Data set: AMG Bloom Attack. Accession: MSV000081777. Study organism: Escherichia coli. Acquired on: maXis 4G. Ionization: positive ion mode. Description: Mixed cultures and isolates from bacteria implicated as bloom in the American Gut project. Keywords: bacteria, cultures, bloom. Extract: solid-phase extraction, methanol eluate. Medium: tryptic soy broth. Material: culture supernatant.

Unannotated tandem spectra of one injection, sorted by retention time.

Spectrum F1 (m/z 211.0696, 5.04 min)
86.067/0.228, 87.069/0.046, 97.025/0.038, 98.026/0.080, 114.041/0.048, 141.051/0.042, 150.884/0.050, 155.101/0.048, 183.087/0.071, 194.049/0.042, 195.007/0.044, 201.051/0.063, 211.069/1.000

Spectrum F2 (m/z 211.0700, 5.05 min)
84.929/0.036, 86.066/0.184, 98.028/0.038, 138.081/0.073, 142.919/0.050, 143.948/0.038, 148.885/0.032, 153.014/0.036, 154.019/0.067, 155.132/0.047, 166.065/0.033, 174.031/0.052, 183.046/0.030, 183.080/0.125, 194.053/0.030, 206.993/0.061, 209.038/0.040, 211.071/1.000

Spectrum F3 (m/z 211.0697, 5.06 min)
84.930/0.032, 86.066/0.162, 86.100/0.060, 114.048/0.029, 122.054/0.026, 137.022/0.029, 137.991/0.042, 138.079/0.120, 141.920/0.041, 151.971/0.028, 154.020/0.095, 155.099/0.026, 166.998/0.029, 183.091/0.025, 192.073/0.034, 211.070/1.000

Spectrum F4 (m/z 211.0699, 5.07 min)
84.928/0.033, 86.069/0.146, 98.024/0.204, 114.052/0.023, 128.918/0.045, 132.908/0.043, 138.076/0.062, 150.052/0.049, 153.048/0.037, 154.015/0.076, 154.033/0.058, 166.029/0.052, 183.083/0.080, 211.071/1.000

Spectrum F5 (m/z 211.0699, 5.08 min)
74.905/0.030, 82.036/0.044, 86.065/0.118, 98.025/0.050, 104.996/0.036, 127.043/0.042, 140.095/0.042, 143.933/0.030, 153.016/0.044, 153.037/0.026, 154.027/0.061, 169.891/0.036, 183.085/0.114, 188.909/0.033, 211.070/1.000

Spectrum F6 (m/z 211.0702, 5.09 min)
86.068/0.194, 98.020/0.044, 114.057/0.075, 132.017/0.029, 153.012/0.039, 154.026/0.070, 155.101/0.041, 166.950/0.051, 168.989/0.029, 183.081/0.105, 189.944/0.024, 209.054/0.034, 211.070/1.000

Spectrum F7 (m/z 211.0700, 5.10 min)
86.064/0.192, 98.024/0.028, 114.052/0.078, 124.031/0.040, 127.951/0.032, 138.080/0.050, 154.014/0.051, 155.099/0.047, 156.066/0.050, 156.978/0.032, 157.921/0.031, 168.072/0.032, 171.078/0.032, 183.084/0.089, 184.098/0.029, 185.100/0.034, 197.058/0.031, 211.071/1.000

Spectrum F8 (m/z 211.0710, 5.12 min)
84.930/0.021, 86.067/0.117, 87.071/0.028, 98.025/0.056, 102.936/0.031, 107.871/0.022, 115.074/0.015, 124.945/0.030, 154.019/0.054, 155.006/0.018, 155.024/0.015, 155.101/0.017, 164.035/0.027, 183.081/0.017, 186.026/0.016, 189.907/0.023, 209.068/0.025, 211.073/1.000

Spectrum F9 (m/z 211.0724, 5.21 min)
86.066/0.036, 95.050/0.047, 98.028/0.170, 114.045/0.049, 143.015/0.049, 151.890/0.042, 158.941/0.036, 168.023/0.049, 169.009/0.051, 182.956/0.052, 195.885/0.040, 202.971/0.036, 211.074/1.000

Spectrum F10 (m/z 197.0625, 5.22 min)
98.027/0.060, 113.905/0.027, 120.918/0.028, 124.070/0.032, 131.879/0.032, 133.030/0.038, 137.026/0.045, 141.089/0.029, 142.088/0.032, 153.013/0.042, 154.022/0.161, 154.885/0.028, 154.917/0.055, 169.077/0.115, 173.918/0.065, 181.038/0.039, 190.896/0.032, 197.060/1.000

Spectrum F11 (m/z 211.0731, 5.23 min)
86.067/0.171, 97.032/0.022, 98.028/0.120, 138.077/0.052, 150.014/0.031, 153.011/0.052, 154.031/0.070, 174.872/0.030, 183.084/0.022, 209.069/0.034, 211.073/1.000

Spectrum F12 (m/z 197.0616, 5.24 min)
115.917/0.092, 141.088/0.049, 154.023/0.227, 169.066/0.138, 179.936/0.072, 197.063/1.000

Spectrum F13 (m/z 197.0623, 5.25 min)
85.009/0.069, 94.031/0.051, 100.048/0.049, 110.024/0.062, 115.054/0.053, 122.023/0.067, 141.094/0.040, 141.913/0.067, 154.023/0.158, 154.058/0.051, 169.075/0.151, 175.913/0.062, 177.006/0.040, 178.025/0.029, 180.016/0.049, 197.062/1.000

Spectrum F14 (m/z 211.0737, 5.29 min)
86.069/0.118, 98.028/0.092, 98.064/0.053, 114.055/0.133, 116.064/0.034, 138.080/0.069, 141.077/0.036, 153.053/0.051, 154.022/0.099, 155.104/0.031, 158.983/0.038, 165.024/0.044, 169.932/0.049, 183.087/0.085, 184.093/0.049, 185.088/0.041, 194.059/0.028, 211.074/1.000

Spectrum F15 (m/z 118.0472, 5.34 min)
113.982/0.104, 118.047/1.000

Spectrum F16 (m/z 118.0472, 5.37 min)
90.861/0.104, 94.910/0.122, 105.896/0.052, 115.927/0.061, 118.046/1.000

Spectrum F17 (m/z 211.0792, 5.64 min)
82.041/0.041, 86.069/0.151, 98.027/0.064, 98.963/0.036, 101.912/0.020, 138.086/0.021, 150.020/0.022, 151.041/0.027, 153.016/0.021, 154.019/0.017, 166.079/0.022, 168.027/0.057, 183.092/0.020, 187.971/0.030, 211.079/1.000

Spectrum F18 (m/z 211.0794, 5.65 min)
86.070/0.122, 97.023/0.023, 98.026/0.086, 114.055/0.048, 136.990/0.028, 138.083/0.051, 140.102/0.023, 154.029/0.023, 155.106/0.097, 156.081/0.022, 183.093/0.071, 184.092/0.017, 185.053/0.022, 189.942/0.011, 195.033/0.025, 196.879/0.028, 206.957/0.021, 211.080/1.000

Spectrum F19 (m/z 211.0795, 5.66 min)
86.070/0.215, 98.031/0.155, 127.048/0.041, 138.086/0.057, 153.016/0.100, 154.023/0.080, 155.107/0.039, 165.054/0.046, 167.063/0.036, 168.016/0.101, 177.045/0.036, 186.099/0.053, 193.045/0.073, 211.078/1.000

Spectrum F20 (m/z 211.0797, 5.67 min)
86.033/0.043, 86.052/0.047, 86.070/0.093, 98.032/0.064, 114.055/0.043, 125.947/0.022, 126.059/0.055, 138.084/0.114, 152.050/0.047, 154.014/0.041, 154.033/0.045, 168.081/0.052, 170.915/0.052, 171.058/0.034, 183.090/0.140, 184.098/0.053, 195.012/0.047, 211.080/1.000

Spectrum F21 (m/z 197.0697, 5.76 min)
84.909/0.059, 98.029/0.123, 100.036/0.026, 101.064/0.032, 154.027/0.043, 155.919/0.025, 169.062/0.037, 169.081/0.102, 172.896/0.032, 172.929/0.045, 173.930/0.034, 179.031/0.032, 180.050/0.035, 197.069/1.000

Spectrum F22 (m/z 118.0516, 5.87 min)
76.911/0.132, 94.913/0.055, 112.922/0.055, 112.988/0.052, 115.016/0.062, 118.051/1.000

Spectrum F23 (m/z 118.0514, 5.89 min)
76.911/0.134, 77.902/0.053, 96.911/0.065, 96.964/0.056, 104.910/0.078, 112.924/0.075, 118.052/1.000

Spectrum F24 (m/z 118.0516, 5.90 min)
75.912/0.054, 94.914/0.182, 118.051/1.000

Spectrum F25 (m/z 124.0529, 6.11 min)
101.912/0.056, 106.018/0.082, 106.046/0.101, 115.936/0.107, 124.053/1.000

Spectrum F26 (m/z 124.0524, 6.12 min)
74.917/0.052, 79.035/0.063, 83.036/0.070, 102.921/0.093, 106.044/0.163, 124.053/1.000

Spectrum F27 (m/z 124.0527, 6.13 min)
74.920/0.101, 82.046/0.098, 105.039/0.069, 106.044/0.230, 124.055/1.000

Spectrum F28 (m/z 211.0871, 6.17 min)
86.072/0.131, 87.075/0.039, 98.035/0.081, 114.062/0.122, 134.893/0.036, 138.067/0.036, 138.089/0.059, 138.126/0.030, 140.909/0.028, 154.023/0.031, 155.042/0.067, 168.027/0.023, 183.098/0.089, 185.081/0.039, 185.118/0.023, 190.986/0.041, 194.069/0.034, 211.088/1.000

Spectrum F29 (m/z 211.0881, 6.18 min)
86.074/0.180, 98.031/0.031, 114.063/0.052, 137.037/0.037, 138.089/0.071, 150.037/0.026, 150.086/0.033, 152.037/0.037, 154.030/0.037, 168.042/0.029, 168.904/0.027, 171.069/0.033, 183.101/0.123, 186.073/0.029, 188.980/0.033, 192.056/0.041, 203.882/0.037, 211.087/1.000

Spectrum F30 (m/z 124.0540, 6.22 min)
83.033/0.105, 84.935/0.087, 106.033/0.168, 107.048/0.093, 113.932/0.060, 124.053/1.000

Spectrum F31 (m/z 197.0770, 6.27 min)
83.065/0.062, 95.035/0.067, 98.035/0.062, 113.911/0.050, 117.904/0.126, 124.080/0.106, 125.930/0.065, 130.920/0.067, 131.907/0.094, 138.022/0.103, 143.939/0.062, 152.062/0.053, 168.084/0.082, 169.089/0.170, 170.035/0.094, 174.055/0.088, 179.072/0.065, 197.076/1.000

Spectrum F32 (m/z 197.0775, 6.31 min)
84.036/0.083, 98.034/0.068, 102.916/0.035, 116.943/0.055, 124.080/0.188, 141.106/0.102, 151.952/0.060, 155.049/0.035, 169.086/0.100, 170.091/0.040, 172.936/0.062, 179.077/0.062, 182.038/0.142, 183.086/0.105, 190.937/0.085, 193.944/0.090, 197.078/1.000

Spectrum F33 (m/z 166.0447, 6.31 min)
120.049/1.000, 124.054/0.307, 125.054/0.108, 139.078/0.087, 151.015/0.091, 161.965/0.050

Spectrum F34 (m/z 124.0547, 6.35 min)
74.921/0.066, 83.037/0.102, 84.937/0.153, 105.039/0.063, 106.047/0.195, 116.941/0.075, 124.055/1.000

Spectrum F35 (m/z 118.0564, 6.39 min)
76.912/0.143, 92.924/0.032, 94.918/0.034, 96.985/0.074, 100.055/0.080, 105.989/0.057, 112.924/0.036, 118.054/1.000

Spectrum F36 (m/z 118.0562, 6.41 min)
75.919/0.128, 76.913/0.048, 94.919/0.108, 99.901/0.058, 112.151/0.035, 112.927/0.038, 115.919/0.043, 118.056/1.000

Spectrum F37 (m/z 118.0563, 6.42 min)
76.913/0.102, 93.910/0.032, 94.919/0.070, 95.931/0.087, 118.057/1.000

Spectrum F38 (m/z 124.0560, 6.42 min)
83.039/0.134, 84.939/0.084, 96.057/0.101, 106.051/0.143, 116.944/0.156, 124.053/1.000

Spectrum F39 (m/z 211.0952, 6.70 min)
86.077/0.107, 98.032/0.039, 114.063/0.023, 125.042/0.031, 127.060/0.042, 133.958/0.034, 137.076/0.036, 138.097/0.146, 148.929/0.031, 153.025/0.079, 155.940/0.039, 183.114/0.071, 193.047/0.051, 193.090/0.026, 194.074/0.033, 211.095/1.000

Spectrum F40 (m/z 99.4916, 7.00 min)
76.918/0.088, 87.988/0.181, 96.989/1.000

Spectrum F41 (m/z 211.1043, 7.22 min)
84.062/0.064, 86.078/0.173, 98.041/0.041, 114.067/0.059, 138.092/0.152, 139.965/0.039, 154.048/0.196, 155.062/0.052, 166.093/0.049, 183.117/0.150, 211.103/1.000

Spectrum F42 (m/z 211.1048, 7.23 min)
83.032/0.063, 86.082/0.176, 98.038/0.055, 110.032/0.046, 119.030/0.046, 140.115/0.079, 141.073/0.081, 154.036/0.097, 155.049/0.032, 169.007/0.046, 170.169/0.055, 183.112/0.129, 211.104/1.000

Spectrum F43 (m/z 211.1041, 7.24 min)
86.080/0.065, 98.044/0.048, 114.069/0.053, 122.037/0.030, 123.077/0.034, 127.062/0.036, 138.101/0.095, 150.030/0.057, 154.042/0.038, 155.951/0.057, 168.044/0.036, 183.122/0.105, 185.108/0.032, 192.096/0.029, 211.105/1.000

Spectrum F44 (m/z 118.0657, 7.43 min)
76.918/0.118, 118.066/1.000

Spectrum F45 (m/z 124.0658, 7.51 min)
83.049/0.114, 124.066/1.000

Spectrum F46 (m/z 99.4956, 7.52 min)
87.990/0.168, 88.009/0.184, 95.991/0.156, 96.993/1.000

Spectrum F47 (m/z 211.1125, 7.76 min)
86.084/0.167, 114.074/0.039, 127.073/0.073, 138.109/0.101, 154.055/0.099, 166.097/0.062, 183.124/0.145, 184.116/0.025, 198.992/0.041, 211.114/1.000

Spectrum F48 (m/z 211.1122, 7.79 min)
86.083/0.037, 87.087/0.040, 114.072/0.040, 140.093/0.035, 154.050/0.025, 168.045/0.105, 183.114/0.032, 211.112/1.000

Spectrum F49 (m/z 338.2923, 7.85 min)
81.056/0.080, 83.072/0.184, 85.089/0.118, 97.086/0.097, 100.058/0.072, 109.083/0.100, 111.063/0.125, 111.102/0.115, 114.074/0.084, 128.093/0.084, 139.125/0.073, 142.104/0.100, 149.111/0.071, 184.144/0.081, 226.198/0.096, 303.261/0.179, 321.266/0.184, 338.295/1.000

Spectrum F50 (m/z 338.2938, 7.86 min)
81.058/0.065, 83.074/0.083, 95.072/0.074, 97.087/0.091, 111.101/0.076, 114.075/0.130, 121.086/0.061, 125.079/0.049, 125.116/0.076, 142.101/0.068, 153.105/0.076, 156.119/0.050, 163.124/0.063, 177.136/0.051, 303.259/0.153, 321.269/0.140, 322.272/0.050, 338.293/1.000

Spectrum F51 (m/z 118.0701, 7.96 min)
76.921/0.136, 104.926/0.065, 112.936/0.077, 118.069/1.000

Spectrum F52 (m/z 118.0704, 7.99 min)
75.914/0.144, 76.920/0.104, 92.935/0.078, 94.932/0.151, 96.931/0.068, 112.939/0.060, 113.004/0.068, 118.071/1.000

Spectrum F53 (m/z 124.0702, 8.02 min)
83.048/0.073, 107.048/0.026, 108.955/0.013, 116.959/0.023, 124.070/1.000

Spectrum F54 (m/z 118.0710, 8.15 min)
76.924/0.125, 92.935/0.053, 94.931/0.056, 104.921/0.037, 118.072/1.000

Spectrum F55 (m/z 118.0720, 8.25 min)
93.923/0.069, 104.928/0.056, 112.945/0.059, 118.073/1.000

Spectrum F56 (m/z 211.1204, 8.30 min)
86.083/0.145, 98.042/0.056, 138.107/0.096, 146.064/0.069, 168.066/0.091, 182.081/0.066, 211.120/1.000

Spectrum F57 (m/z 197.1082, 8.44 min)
80.942/0.069, 98.049/0.150, 99.051/0.062, 124.101/0.091, 142.128/0.042, 154.057/0.143, 169.115/0.048, 179.069/0.094, 197.111/1.000

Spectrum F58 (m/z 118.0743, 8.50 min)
76.926/0.217, 94.937/0.085, 112.941/0.065, 118.075/1.000

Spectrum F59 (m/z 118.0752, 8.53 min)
76.924/0.294, 118.076/1.000

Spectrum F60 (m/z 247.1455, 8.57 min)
124.073/1.000, 135.948/0.098, 145.064/0.152, 172.102/0.162, 174.981/0.078, 182.957/0.118, 183.956/0.098, 205.946/0.172, 206.118/0.157, 237.849/0.127

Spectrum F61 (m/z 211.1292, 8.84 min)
86.091/0.174, 114.087/0.058, 138.122/0.091, 150.046/0.061, 150.117/0.075, 151.076/0.061, 170.180/0.052, 184.146/0.061, 194.091/0.061, 209.123/0.055, 211.128/1.000

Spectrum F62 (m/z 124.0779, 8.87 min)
83.055/0.102, 104.055/0.019, 106.073/0.030, 124.078/1.000

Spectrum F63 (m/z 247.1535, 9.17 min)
76.931/0.067, 80.941/0.216, 108.040/0.086, 110.056/0.090, 124.082/1.000, 148.082/0.090, 152.968/0.078, 159.974/0.106, 163.120/0.082, 173.109/0.063, 207.090/0.118, 244.179/0.063

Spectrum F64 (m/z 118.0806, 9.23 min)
76.927/0.060, 94.939/0.222, 100.106/0.116, 118.081/1.000

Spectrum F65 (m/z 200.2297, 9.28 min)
101.068/0.073, 128.136/0.197, 156.090/0.082, 158.062/0.103, 174.090/0.047, 200.230/1.000

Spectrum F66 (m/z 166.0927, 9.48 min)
80.045/0.065, 84.044/0.041, 95.074/0.105, 100.953/0.065, 120.076/0.191, 124.081/1.000, 124.111/0.062, 125.081/0.069, 126.079/0.077, 139.118/0.079, 148.086/0.053, 166.092/0.818

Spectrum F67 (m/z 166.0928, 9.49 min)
84.041/0.162, 109.070/0.076, 120.078/0.067, 122.077/0.073, 123.087/0.146, 124.084/1.000, 124.882/0.062, 125.066/0.196, 125.084/0.179, 139.118/0.084, 148.070/0.154, 166.095/0.642

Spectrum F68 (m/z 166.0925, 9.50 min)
81.043/0.109, 83.057/0.124, 107.057/0.132, 120.078/0.965, 123.078/0.059, 124.084/1.000, 125.087/0.165, 136.957/0.062, 149.055/0.088, 166.091/0.609

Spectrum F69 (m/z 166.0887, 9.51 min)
84.053/0.103, 107.047/0.065, 115.958/0.038, 120.076/0.724, 121.059/0.056, 121.077/0.147, 124.065/0.062, 124.086/0.562, 125.083/0.153, 128.991/0.068, 138.085/0.079, 139.117/0.053, 148.083/0.062, 166.092/1.000

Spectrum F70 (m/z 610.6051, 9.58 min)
190.899/0.027, 281.287/0.167, 282.272/0.866, 283.276/0.073, 284.282/0.029, 299.303/0.164, 309.320/0.204, 310.303/0.843, 311.307/0.121, 327.330/0.182, 328.331/0.027, 547.540/0.026, 565.472/0.032, 565.549/1.000, 565.623/0.038, 566.477/0.024, 566.556/0.451, 567.563/0.079

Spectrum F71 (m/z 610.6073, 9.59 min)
104.023/0.021, 140.066/0.027, 217.951/0.026, 281.289/0.173, 282.272/0.659, 283.273/0.055, 299.298/0.157, 300.303/0.026, 309.316/0.101, 310.304/0.446, 311.306/0.086, 327.324/0.222, 328.326/0.021, 540.841/0.023, 565.469/0.036, 565.550/1.000, 566.554/0.312, 567.552/0.090

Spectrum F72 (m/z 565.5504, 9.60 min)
239.230/0.032, 251.142/0.037, 281.290/0.287, 282.271/0.770, 283.278/0.161, 284.282/0.030, 299.299/0.278, 300.300/0.053, 309.317/0.223, 310.304/1.000, 311.308/0.106, 312.315/0.052, 318.169/0.032, 327.330/0.344, 328.326/0.080, 338.805/0.032, 547.533/0.048, 565.556/0.533

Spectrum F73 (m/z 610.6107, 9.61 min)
107.968/0.041, 190.895/0.075, 259.088/0.032, 281.289/0.292, 282.273/0.804, 283.276/0.085, 299.301/0.112, 309.318/0.104, 310.302/0.861, 311.306/0.104, 327.292/0.035, 327.329/0.149, 327.379/0.034, 565.552/1.000, 566.485/0.033, 566.556/0.265, 567.546/0.038, 567.572/0.031

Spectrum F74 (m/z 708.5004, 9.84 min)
251.045/0.138, 307.102/0.053, 327.073/0.238, 328.079/0.056, 383.133/0.283, 439.198/0.450, 440.201/0.127, 495.260/0.760, 496.259/0.271, 497.262/0.037, 551.318/0.134, 552.324/0.049, 607.380/0.286, 608.383/0.138, 663.443/1.000, 664.449/0.425, 665.455/0.095, 708.501/0.120
